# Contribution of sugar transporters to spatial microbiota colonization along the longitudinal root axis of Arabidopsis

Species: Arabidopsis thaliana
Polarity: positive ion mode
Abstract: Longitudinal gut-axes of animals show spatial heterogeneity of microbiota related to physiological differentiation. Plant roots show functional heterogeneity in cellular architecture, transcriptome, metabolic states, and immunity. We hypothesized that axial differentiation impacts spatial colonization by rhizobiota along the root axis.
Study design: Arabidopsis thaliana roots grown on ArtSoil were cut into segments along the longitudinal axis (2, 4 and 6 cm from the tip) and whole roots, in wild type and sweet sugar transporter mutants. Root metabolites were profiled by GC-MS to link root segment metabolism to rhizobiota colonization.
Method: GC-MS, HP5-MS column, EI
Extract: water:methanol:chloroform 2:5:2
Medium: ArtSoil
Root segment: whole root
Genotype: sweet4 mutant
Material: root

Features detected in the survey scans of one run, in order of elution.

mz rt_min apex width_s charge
243.0 10.83 1.6e3 2 1
326.9 10.89 4.5e3 2 1
503.1 10.89 2.8e3 2 -
416.1 10.89 1.9e3 2 -
504.1 10.89 1.8e3 2 -
399.0 10.89 1.6e3 2 -
415.0 10.89 3.5e3 2 -
341.0 10.89 2.7e3 2 -
417.0 10.89 1.4e3 2 1
271.1 10.90 7.6e3 1 1
70.0 10.90 2.4e3 3 -
200.0 10.90 1.3e3 2 -
98.0 10.91 2.9e3 2 -
71.0 10.92 3.1e3 3 -
99.0 10.92 2.0e3 3 -
117.0 10.92 1.1e4 2 -
305.1 10.92 3.4e3 2 -
116.0 10.92 3.3e3 2 -
85.0 10.92 2.7e3 3 -
119.0 10.92 2.6e3 3 -
61.0 10.92 2.0e3 3 -
151.0 10.92 1.7e3 2 -
265.1 10.92 1.1e4 2 1
217.1 10.92 1.1e4 2 1
263.1 10.92 9.3e3 2 1
171.0 10.92 9.3e3 2 1
72.1 10.92 7.9e3 3 -
306.1 10.92 6.3e3 2 -
143.0 10.92 6.2e3 2 1
221.0 10.92 5.7e3 2 -
192.0 10.92 5.4e3 2 -
319.1 10.92 5.0e3 2 1
135.0 10.92 3.5e3 3 -
129.0 10.92 3.0e3 5 -
150.0 10.92 2.6e3 3 -
203.0 10.92 2.3e3 2 -
204.0 10.92 1.8e3 2 -
222.0 10.92 1.7e3 2 -
193.0 10.93 2.1e3 2 -
260.0 10.93 1.2e3 2 1
